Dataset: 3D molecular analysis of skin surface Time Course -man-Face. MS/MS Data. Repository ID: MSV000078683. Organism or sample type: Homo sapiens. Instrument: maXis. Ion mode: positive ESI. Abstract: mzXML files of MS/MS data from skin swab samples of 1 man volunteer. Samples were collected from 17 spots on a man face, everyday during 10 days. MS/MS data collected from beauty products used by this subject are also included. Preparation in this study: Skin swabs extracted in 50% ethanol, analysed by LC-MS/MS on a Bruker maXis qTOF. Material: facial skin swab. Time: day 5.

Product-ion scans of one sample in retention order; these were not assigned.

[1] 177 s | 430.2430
114.9369 (41), 155.9413 (42), 192.9514 (47), 216.1182 (35), 258.2786 (38), 309.1432 (45), 322.9164 (33), 347.9767 (45), 374.0845 (32), 430.2421 (100)

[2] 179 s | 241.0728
97.9937 (60), 102.0140 (59), 129.0938 (67), 149.1316 (55), 159.0646 (61), 177.9819 (56), 181.0477 (100), 184.0342 (68), 224.1437 (57), 229.0691 (65)

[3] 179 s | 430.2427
128.1030 (30), 182.1214 (27), 216.1237 (29), 279.1922 (33), 281.1944 (43), 299.2163 (32), 363.9464 (42), 369.0176 (27), 370.2038 (29), 430.2393 (100)

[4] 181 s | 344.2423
192.0348 (9), 199.9645 (57), 209.1930 (68), 214.9169 (98), 229.0811 (54), 277.9165 (66), 281.1776 (100)

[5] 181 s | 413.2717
103.9022 (100), 109.1004 (83), 134.1074 (47), 194.0313 (97), 237.0507 (59), 293.1825 (40), 295.1982 (59), 331.2132 (53), 342.2424 (62), 353.2166 (59)

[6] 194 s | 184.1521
97.9687 (100), 114.9499 (51), 137.1741 (43), 139.9833 (45), 141.9601 (46), 142.0276 (60), 145.0008 (45), 156.0657 (76), 163.1154 (42), 170.0560 (57)

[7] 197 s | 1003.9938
217.0876 (37), 217.9565 (44), 291.0347 (31), 694.7823 (31), 746.4927 (32), 841.0533 (35), 910.9021 (34), 915.1660 (40), 943.9906 (100), 948.3845 (40)

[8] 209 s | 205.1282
127.0710 (36), 143.9936 (81), 145.0008 (100), 184.0117 (97), 202.9845 (100)

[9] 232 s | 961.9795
313.0577 (17), 562.2374 (14), 639.1883 (17), 643.3615 (13), 812.9851 (14), 862.0362 (17), 896.1011 (20), 896.9830 (18), 921.1418 (15), 959.9564 (100)

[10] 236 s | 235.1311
109.1046 (75), 119.8666 (71), 151.1790 (87), 175.0231 (63), 191.9273 (68), 195.1140 (100), 195.9657 (91), 211.0134 (76), 217.0874 (63), 217.1108 (57)

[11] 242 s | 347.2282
149.1304 (29), 263.0506 (27), 282.9157 (25), 286.0949 (37), 301.1576 (26), 327.1976 (20), 342.3934 (7), 344.2151 (25), 345.2351 (27), 347.2295 (100)

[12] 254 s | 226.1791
115.0353 (59), 141.9588 (36), 144.0007 (57), 184.9742 (36), 198.1730 (58), 208.9772 (39), 209.1700 (39), 226.1813 (100)

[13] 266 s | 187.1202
101.9658 (54), 126.9948 (51), 143.8456 (47), 145.1039 (47), 145.9274 (43), 151.1106 (38), 154.0583 (46), 163.9375 (54), 169.1204 (33), 187.1192 (100)

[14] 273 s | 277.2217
156.9472 (100), 217.0405 (93), 256.1117 (96), 262.0220 (93), 275.1464 (76)

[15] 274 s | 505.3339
262.1282 (21), 265.1109 (19), 345.8529 (25), 373.6851 (37), 408.3453 (21), 437.1875 (19), 442.3672 (24), 469.3307 (28), 503.3014 (18), 505.3333 (100)

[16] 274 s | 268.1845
111.9650 (69), 129.0892 (100), 137.1018 (75), 172.9544 (69), 208.1436 (75), 209.0836 (63), 219.1125 (75), 229.2498 (85), 248.8978 (69), 250.1648 (73)

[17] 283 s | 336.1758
163.1129 (87), 163.9961 (87), 202.9874 (100), 225.1460 (80), 237.1121 (61), 283.2172 (78), 307.0928 (63), 319.2684 (35), 321.2773 (98), 323.3533 (57)

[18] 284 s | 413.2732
123.1199 (64), 140.0657 (100), 205.2166 (64), 248.2358 (80), 269.1413 (80), 300.9263 (35), 356.2568 (65), 388.2758 (56), 411.2342 (69)

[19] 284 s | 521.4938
275.7343 (5), 311.1871 (26), 316.9043 (30), 337.1108 (26), 461.9952 (27), 498.4904 (100), 499.5044 (29)

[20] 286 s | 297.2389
215.0512 (38), 223.1346 (34), 225.2116 (36), 257.2428 (100), 258.2661 (40), 275.2553 (45), 294.9521 (35), 295.1436 (34), 295.2291 (35), 297.2380 (44)

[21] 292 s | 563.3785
265.1433 (25), 299.8327 (33), 321.1916 (31), 338.1128 (30), 369.1360 (23), 443.1880 (25), 451.0071 (23), 501.1425 (28), 509.0014 (29), 563.3718 (100)

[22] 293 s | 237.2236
95.0820 (43), 137.1275 (38), 158.9858 (48), 170.8251 (33), 181.8582 (32), 191.0735 (31), 197.0216 (33), 209.0894 (35), 235.1314 (100), 235.2034 (40)

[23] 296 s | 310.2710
125.0933 (24), 221.0318 (13), 223.0960 (18), 226.9474 (14), 253.0789 (10), 258.9863 (15), 269.0433 (16), 301.1577 (17), 310.2730 (100)

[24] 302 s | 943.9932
226.9684 (23), 456.1276 (19), 743.0919 (17), 756.7284 (17), 767.9772 (20), 770.9143 (23), 858.9185 (18), 868.6696 (20), 895.8984 (20), 943.9946 (100)

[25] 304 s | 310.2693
118.0735 (26), 132.9805 (37), 139.0688 (42), 175.9565 (34), 234.9624 (48), 245.2283 (23), 250.1456 (41), 271.2575 (40), 273.1790 (31), 310.2672 (100)

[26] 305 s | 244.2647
109.0984 (12), 111.1032 (16), 135.0495 (11), 172.0526 (12), 176.9744 (10), 193.2033 (10), 204.9657 (13), 228.0341 (11), 242.2392 (16), 244.2634 (100)

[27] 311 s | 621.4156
148.9822 (15), 226.9503 (11), 333.9572 (14), 352.9740 (17), 361.6792 (11), 372.2437 (12), 398.7856 (9), 568.8065 (11), 578.8470 (16), 621.4107 (100)

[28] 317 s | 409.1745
135.0011 (34), 175.0312 (46), 211.1004 (44), 270.9666 (25), 299.2028 (27), 341.2385 (36), 352.2340 (35), 407.2044 (38), 407.3088 (32), 409.1752 (100)

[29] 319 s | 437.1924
233.8961 (10), 301.2063 (13), 309.2418 (12), 310.1665 (10), 311.1944 (10), 322.9815 (10), 388.9627 (9), 407.7869 (10), 435.2455 (9), 437.1933 (100)

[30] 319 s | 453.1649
154.9688 (8), 175.9540 (21), 250.1840 (30), 284.8006 (23), 284.9014 (7), 407.9236 (24), 413.2653 (17), 414.1862 (17), 436.8344 (28), 453.1666 (100)

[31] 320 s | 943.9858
362.9260 (35), 798.9448 (44), 839.4841 (42), 853.2822 (34), 886.0138 (45), 889.6550 (34), 895.8575 (39), 941.1293 (35), 942.4302 (38), 943.9973 (100)

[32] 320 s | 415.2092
107.0975 (35), 119.0862 (100), 120.0826 (27), 133.0678 (27), 208.9544 (32), 232.2128 (35), 281.1412 (39), 287.1330 (32), 358.8766 (35), 415.2133 (39)

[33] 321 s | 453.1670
227.8570 (4), 295.1952 (4), 305.1883 (3), 317.8691 (4), 331.2245 (3), 378.7350 (3), 411.1135 (5), 413.3036 (4), 447.2453 (3), 453.1689 (100)

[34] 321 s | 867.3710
148.1478 (3), 165.8032 (3), 208.8940 (3), 273.8474 (4), 359.2575 (3), 453.1671 (100), 454.1697 (34), 455.1696 (12), 766.4619 (3)

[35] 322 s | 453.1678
162.8308 (5), 208.1063 (5), 238.0446 (6), 280.8673 (3), 289.3154 (6), 363.1683 (5), 407.4730 (5), 413.2627 (6), 431.3230 (3), 453.1699 (100)

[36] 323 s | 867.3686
327.0320 (5), 356.8393 (4), 408.4579 (5), 429.4690 (5), 453.1662 (100), 454.1662 (21), 455.1728 (11), 456.1681 (5), 567.7390 (5), 730.7732 (5)

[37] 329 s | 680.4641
128.9537 (36), 135.0010 (62), 197.1183 (58), 270.9829 (47), 406.9353 (43), 544.8377 (53), 610.8141 (35), 611.1044 (53), 657.7023 (49), 680.4644 (100)

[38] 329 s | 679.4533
226.9505 (21), 287.1970 (21), 311.0198 (20), 414.8708 (22), 472.9123 (19), 569.8423 (15), 604.3871 (17), 636.7856 (18), 677.4172 (19), 679.4592 (100)

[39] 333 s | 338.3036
219.2127 (30), 257.9175 (29), 284.1255 (4), 297.8303 (19), 299.1507 (32), 300.9262 (36), 338.3018 (100)

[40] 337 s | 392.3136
149.0235 (31), 211.1205 (31), 247.1051 (18), 287.1767 (40), 305.8803 (24), 327.2554 (33), 347.0719 (25), 352.2226 (35), 363.1723 (19), 392.3132 (100)

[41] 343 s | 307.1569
165.0940 (60), 230.9013 (62), 232.0065 (83), 238.7546 (9), 265.1060 (70), 305.1714 (100)

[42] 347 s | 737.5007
322.8774 (19), 383.2409 (20), 452.2253 (17), 497.1141 (21), 596.8168 (18), 602.1332 (29), 652.0787 (17), 677.7897 (21), 734.3717 (21), 737.5059 (100)

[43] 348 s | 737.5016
266.9156 (19), 290.9019 (15), 305.9149 (14), 314.9373 (16), 362.9141 (16), 390.8053 (15), 394.9158 (16), 464.9230 (15), 664.7897 (18), 737.5007 (100)

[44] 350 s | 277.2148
135.0540 (65), 214.9256 (100), 219.0682 (46), 220.9339 (79), 232.1032 (73), 235.1819 (89), 255.7835 (71), 259.1206 (87)

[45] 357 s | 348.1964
135.0056 (13), 206.1557 (14), 235.1303 (11), 237.1427 (12), 273.1856 (11), 289.1543 (100), 290.1455 (20), 307.1591 (18), 330.2107 (18), 348.1925 (13)

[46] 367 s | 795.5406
226.9505 (29), 277.1342 (19), 306.8315 (19), 373.1624 (17), 430.9059 (16), 589.1886 (20), 659.9908 (21), 715.9144 (24), 737.4227 (18), 795.5441 (100)

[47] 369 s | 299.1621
201.0778 (8), 238.1459 (9), 242.1183 (8), 256.2327 (7), 257.2458 (12), 261.2267 (8), 273.8669 (10), 281.2511 (10), 297.2337 (13), 299.1618 (100)

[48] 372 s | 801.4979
152.0221 (26), 205.0827 (29), 284.8475 (27), 433.9687 (31), 440.8075 (26), 447.7882 (25), 634.8936 (24), 735.2571 (31), 774.6826 (26), 801.4977 (100)

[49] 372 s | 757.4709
197.0847 (20), 286.8059 (17), 301.1751 (20), 331.1664 (19), 485.0081 (22), 573.7973 (19), 685.3817 (20), 735.2733 (17), 754.5262 (17), 757.4776 (100)

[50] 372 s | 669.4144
147.8425 (22), 184.1037 (21), 214.1242 (22), 247.0520 (18), 287.1550 (23), 400.1982 (17), 425.1577 (16), 492.7929 (18), 583.0884 (18), 669.4199 (100)

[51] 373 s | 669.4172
110.0965 (16), 145.0393 (16), 194.9336 (17), 199.0974 (17), 226.9475 (31), 360.8852 (17), 457.1274 (15), 556.2884 (17), 602.6760 (15), 669.4139 (100)

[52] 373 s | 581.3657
112.0430 (23), 128.9537 (19), 199.1072 (23), 243.1155 (41), 287.1465 (20), 375.1875 (20), 444.4505 (22), 452.5390 (20), 523.2856 (26), 581.3630 (100)

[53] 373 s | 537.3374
184.8254 (51), 198.9556 (52), 203.9044 (68), 287.1296 (43), 303.1470 (100), 362.6530 (62), 455.4863 (59), 467.0014 (44), 509.5230 (48), 535.1117 (52)

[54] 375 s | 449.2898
127.0532 (20), 161.1338 (35), 205.8673 (11), 226.9535 (24), 298.3460 (38), 407.1721 (21), 407.2524 (30), 446.2691 (33), 447.2998 (27), 449.2833 (100)

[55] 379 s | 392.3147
149.0163 (31), 309.2171 (26), 330.8802 (18), 390.2982 (26), 392.3117 (100)

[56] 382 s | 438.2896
222.1783 (36), 279.1855 (24), 288.9297 (32), 308.1068 (4), 351.1885 (36), 353.3027 (23), 355.1682 (37), 371.2154 (30), 371.9981 (11), 438.2873 (100)

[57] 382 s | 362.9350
90.0615 (34), 170.9995 (29), 226.9558 (100), 263.2121 (25), 321.0383 (18), 331.2676 (21), 361.1495 (28)

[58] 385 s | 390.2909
135.0563 (43), 149.0225 (100), 190.2049 (5), 251.0499 (49), 279.1985 (45), 318.2873 (41), 388.2008 (32), 388.2857 (70), 388.3930 (46)

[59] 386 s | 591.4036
226.9442 (42), 279.1587 (46), 292.8876 (42), 311.1412 (43), 315.1986 (51), 320.8705 (53), 448.8833 (42), 451.8484 (42), 506.9243 (43), 591.4053 (100)

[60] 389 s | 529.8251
201.8517 (23), 249.1867 (77), 362.9255 (100), 373.1389 (70), 394.7656 (68), 515.7410 (34), 524.2688 (43), 527.1483 (68)

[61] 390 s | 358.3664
156.9472 (17), 171.1401 (10), 220.9331 (20), 234.9930 (10), 261.0370 (17), 288.9297 (11), 294.0676 (15), 301.1404 (12), 333.3102 (10), 358.3686 (100)

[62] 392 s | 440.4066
141.9541 (13), 221.1413 (13), 226.1236 (15), 245.8177 (15), 283.2645 (31), 332.1706 (13), 371.1476 (22), 371.2691 (13), 437.7756 (14), 440.4097 (100)

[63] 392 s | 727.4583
195.8794 (19), 228.9546 (22), 232.8985 (21), 311.8475 (20), 315.1812 (33), 391.1951 (23), 603.9123 (25), 641.3436 (19), 725.4887 (21), 727.4671 (100)

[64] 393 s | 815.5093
199.0874 (11), 200.2348 (10), 226.9485 (16), 246.0924 (12), 365.8929 (17), 508.2743 (11), 730.4116 (13), 776.2172 (11), 793.7944 (10), 815.5059 (100)

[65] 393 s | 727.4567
135.0009 (15), 226.9501 (14), 274.1436 (18), 278.8896 (17), 327.2444 (18), 337.0962 (14), 436.1728 (14), 641.3466 (14), 654.1641 (14), 727.4584 (100)

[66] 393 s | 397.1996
105.0679 (45), 107.0853 (51), 111.0424 (51), 115.0459 (57), 133.0608 (62), 183.1033 (51), 207.1026 (54), 208.0977 (54), 356.1742 (54), 397.2009 (100)

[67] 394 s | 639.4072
149.0138 (14), 172.0708 (13), 219.1391 (16), 226.9533 (12), 271.1537 (12), 354.8870 (15), 365.1661 (15), 375.2026 (19), 554.3174 (12), 639.4055 (100)

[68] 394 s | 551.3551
155.0703 (31), 199.0930 (35), 252.2120 (28), 297.1884 (28), 332.1920 (24), 419.2684 (25), 465.9435 (28), 467.7626 (24), 547.1299 (29), 551.3498 (100)

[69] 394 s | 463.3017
225.9021 (23), 257.0521 (22), 383.4513 (40), 420.1960 (18), 455.1674 (3), 460.1447 (20), 460.3112 (25), 461.5547 (26), 463.2998 (100)

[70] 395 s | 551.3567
127.0322 (13), 161.0175 (19), 171.0619 (18), 186.0856 (15), 259.1176 (14), 303.1676 (14), 440.9074 (12), 510.0706 (19), 539.9885 (13), 551.3533 (100)

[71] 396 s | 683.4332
127.0419 (10), 270.9730 (10), 331.1738 (10), 435.2175 (13), 445.8403 (11), 514.7836 (10), 594.6796 (11), 597.3223 (14), 619.7396 (10), 683.4365 (100)

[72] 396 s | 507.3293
155.0753 (10), 171.0620 (14), 299.1992 (8), 330.3302 (7), 421.2132 (9), 423.9479 (7), 430.9265 (7), 504.3381 (7), 505.3174 (7), 507.3280 (100)

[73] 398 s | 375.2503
275.1532 (8), 293.1776 (6), 306.1103 (4), 307.1523 (10), 313.2058 (7), 336.2383 (8), 338.8857 (6), 373.2047 (7), 375.2484 (100)

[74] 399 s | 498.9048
128.9491 (43), 226.9515 (100), 264.9328 (47), 272.9850 (37), 302.1429 (35), 362.9246 (33), 365.0597 (48), 430.9140 (48), 455.2567 (33), 485.3519 (77)

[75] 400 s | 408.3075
221.1531 (67), 221.1768 (65), 226.9459 (69), 226.9640 (76), 278.1691 (69), 279.1755 (100), 303.2020 (84), 352.1553 (82), 387.2137 (63), 388.3072 (61)

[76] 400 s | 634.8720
139.1086 (63), 226.9578 (98), 259.1175 (70), 277.1406 (73), 299.8740 (72), 337.0924 (69), 341.2416 (67), 362.9245 (100), 430.9220 (93), 500.9063 (63)

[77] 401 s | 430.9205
158.9657 (43), 162.0546 (40), 186.9880 (48), 226.9583 (100), 384.8203 (25), 405.1060 (27), 409.2788 (46), 413.1169 (47), 429.3136 (55)

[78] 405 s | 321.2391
113.9896 (14), 158.9283 (93), 260.1121 (70), 285.1736 (100), 301.8872 (66)

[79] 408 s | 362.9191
158.9608 (100), 203.0640 (73), 214.0019 (56), 225.1132 (49), 226.9491 (100), 241.9915 (11), 292.9356 (75), 360.2425 (75), 361.2594 (62), 361.4145 (51)

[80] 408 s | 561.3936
139.0782 (24), 270.2821 (23), 275.1696 (21), 288.9095 (23), 363.9237 (28), 401.2538 (30), 445.6932 (25), 454.9468 (26), 558.2944 (21), 561.3904 (100)

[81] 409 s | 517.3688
80.9831 (32), 243.9303 (27), 314.9868 (30), 349.2107 (28), 362.9256 (34), 476.9500 (30), 498.8550 (28), 515.3207 (36), 515.8088 (25), 517.3638 (100)

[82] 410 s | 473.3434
226.9562 (23), 271.0579 (22), 331.1913 (32), 337.7858 (11), 337.8565 (9), 398.8292 (16), 464.1792 (23), 473.3493 (100)

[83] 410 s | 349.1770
205.8641 (3), 284.1590 (21), 301.2162 (20), 346.0526 (14), 347.2162 (18), 349.1767 (25), 349.1814 (100)

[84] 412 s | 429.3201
113.0140 (35), 158.9655 (43), 226.9477 (100), 255.1693 (26), 362.9290 (20)

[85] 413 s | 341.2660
111.0088 (24), 270.9727 (15), 280.1606 (40), 300.2395 (33), 301.1714 (21), 339.2445 (14), 339.2885 (20), 341.2667 (100)

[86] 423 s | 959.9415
176.0806 (100), 226.9534 (84), 299.1922 (82), 372.8932 (80), 430.9100 (78), 556.1097 (96), 628.8498 (96), 843.7794 (100), 914.7260 (90), 927.0409 (96)

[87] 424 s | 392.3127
180.1098 (8), 207.1608 (10), 208.1695 (9), 222.1503 (10), 250.1789 (14), 262.1770 (55), 263.1810 (26), 276.1926 (8), 374.3014 (15), 392.3145 (100)

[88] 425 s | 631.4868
151.8111 (40), 158.9658 (39), 220.9400 (47), 287.9190 (49), 362.9244 (63), 423.1653 (43), 424.8977 (44), 430.9187 (100), 566.4025 (42), 582.8668 (41)

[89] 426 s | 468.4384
107.9725 (38), 265.9672 (36), 311.2910 (28), 312.3081 (27), 379.3158 (28), 382.8319 (17), 387.2646 (31), 397.8761 (35), 399.1117 (29), 468.4412 (100)

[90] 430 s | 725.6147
213.2511 (15), 226.8003 (15), 226.9622 (23), 299.2092 (19), 374.2999 (100), 375.3042 (48), 423.1651 (18), 693.4704 (15), 721.4673 (14), 723.4936 (15)

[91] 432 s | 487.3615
135.0008 (23), 226.9592 (30), 301.2196 (26), 352.0541 (25), 354.8867 (25), 372.6776 (22), 421.2715 (28), 477.1845 (22), 485.1109 (25), 487.3614 (100)

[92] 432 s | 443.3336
226.9742 (66), 306.9008 (37), 329.2419 (76), 341.1864 (82), 355.2055 (92), 375.3527 (100), 425.2638 (63), 440.8445 (76), 441.1245 (61), 441.2374 (61)

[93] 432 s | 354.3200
293.2335 (75), 313.2124 (77), 313.2869 (72), 313.3020 (70), 315.2905 (62), 331.3000 (58), 332.3006 (55), 335.3085 (100), 351.2218 (79), 352.1886 (87)

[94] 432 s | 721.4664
226.9472 (80), 324.1230 (100), 337.0959 (68), 374.3044 (82), 423.1855 (55), 449.1954 (63), 465.1960 (86), 513.8397 (79), 634.8576 (63), 719.5125 (66)

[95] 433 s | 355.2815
116.9192 (11), 153.0938 (14), 241.1005 (12), 295.2803 (15), 313.3151 (18), 331.3071 (44), 332.3086 (20), 349.3168 (11), 353.3289 (16), 355.2800 (100)

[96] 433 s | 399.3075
150.0383 (14), 282.3435 (21), 289.2917 (25), 335.0419 (18), 361.2592 (15), 369.3617 (16), 378.3085 (22), 399.3115 (100)

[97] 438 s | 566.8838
206.1411 (51), 226.9415 (43), 272.2977 (57), 294.9312 (39), 341.0648 (37), 362.9197 (53), 430.9181 (100), 431.9261 (46), 533.8451 (42), 564.3384 (50)

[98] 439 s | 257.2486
93.0301 (30), 137.1017 (39), 149.1352 (43), 178.9922 (40), 188.9772 (39), 215.1182 (47), 221.8164 (32), 223.1341 (34), 241.1375 (26), 257.2485 (100)

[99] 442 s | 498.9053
226.9502 (100), 227.9510 (33), 278.8758 (34), 288.8788 (31), 362.9262 (69), 430.9130 (28), 431.1740 (41), 438.2034 (52), 496.8033 (42), 497.3242 (33)

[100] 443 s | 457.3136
252.9711 (34), 257.1414 (19), 291.2483 (35), 299.2643 (33), 399.2349 (19), 417.2372 (23), 454.9253 (28), 455.2013 (21), 455.3456 (30), 457.3135 (100)

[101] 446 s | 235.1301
100.1668 (46), 189.1659 (35), 235.1307 (100)

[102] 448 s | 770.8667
158.9631 (100), 226.9533 (29), 294.9382 (37), 372.7736 (35), 378.9356 (32), 430.9128 (40), 478.2633 (31), 498.9087 (34), 536.2946 (28), 702.9575 (34)

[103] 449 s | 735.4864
226.9547 (11), 349.2777 (12), 430.9144 (13), 634.8910 (15), 651.7686 (13), 684.5424 (10), 688.9497 (13), 689.4565 (12), 706.4609 (12), 735.4947 (100)

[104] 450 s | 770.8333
226.9516 (100), 235.1208 (28), 413.2663 (36), 430.9177 (31), 431.9180 (33), 498.9005 (54), 566.8743 (31), 634.8033 (31), 702.8448 (34), 737.5079 (35)

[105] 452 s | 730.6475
342.0949 (14), 352.7303 (14), 376.3173 (100), 377.3246 (57), 378.2803 (17), 428.4258 (15), 438.8283 (15), 595.8587 (15), 692.6213 (14), 727.3923 (14)

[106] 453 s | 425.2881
90.9779 (19), 226.9532 (20), 236.0404 (29), 263.1215 (14), 289.9216 (18), 311.0921 (18), 341.2011 (16), 410.7699 (24), 423.2756 (22), 425.2827 (100)

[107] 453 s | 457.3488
185.8331 (17), 351.1920 (24), 362.9444 (27), 421.2225 (19), 455.3327 (22), 457.3553 (100)

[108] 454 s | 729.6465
158.9682 (21), 250.1269 (19), 309.2203 (16), 376.3170 (100), 377.3252 (24), 404.9297 (18), 430.9219 (16), 593.8057 (19), 684.1152 (16), 685.4589 (20)

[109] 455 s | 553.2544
270.9727 (19), 430.8930 (18), 466.8631 (21), 486.0950 (26), 488.2608 (22), 517.4824 (21), 518.1437 (17), 551.3340 (17), 551.4257 (21), 553.2526 (100)

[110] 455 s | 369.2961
131.0230 (10), 254.8930 (19), 353.3474 (25), 355.0930 (15), 367.1539 (5), 369.2951 (100)

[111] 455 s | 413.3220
86.0887 (33), 318.8700 (25), 342.3123 (33), 347.3608 (13), 411.3025 (35), 411.3671 (22), 413.3187 (100)

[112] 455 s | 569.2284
197.1236 (33), 226.9512 (63), 237.2191 (48), 294.9324 (41), 362.9331 (51), 363.9136 (30), 425.2926 (32), 430.9225 (37), 432.9239 (31), 569.2307 (100)

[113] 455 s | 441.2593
293.7705 (10), 302.2222 (14), 330.8003 (10), 366.4183 (2), 371.1423 (10), 433.9432 (6), 438.2241 (7), 441.2607 (100)

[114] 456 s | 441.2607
158.9657 (8), 264.1395 (8), 296.0640 (9), 317.9680 (7), 320.2078 (7), 362.6563 (8), 406.0559 (11), 429.8072 (9), 436.5342 (4), 441.2605 (100)

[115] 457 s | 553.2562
135.0471 (17), 226.9532 (28), 233.9140 (14), 384.9453 (13), 404.1891 (20), 425.2270 (14), 425.2885 (16), 430.9178 (16), 537.4108 (15), 553.2583 (100)

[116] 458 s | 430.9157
226.9520 (100), 301.2020 (33), 362.9373 (37), 370.2075 (37), 387.2958 (37), 428.3025 (47), 429.3100 (25)

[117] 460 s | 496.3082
135.1142 (20), 226.9483 (100), 294.9453 (37), 362.9270 (56), 430.9222 (24), 462.4659 (7), 494.2958 (20), 496.3083 (42)

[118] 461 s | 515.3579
165.9644 (10), 226.9453 (11), 243.9348 (12), 250.1364 (12), 256.9690 (17), 263.1247 (9), 266.8766 (12), 402.7858 (12), 468.8951 (14), 515.3537 (100)
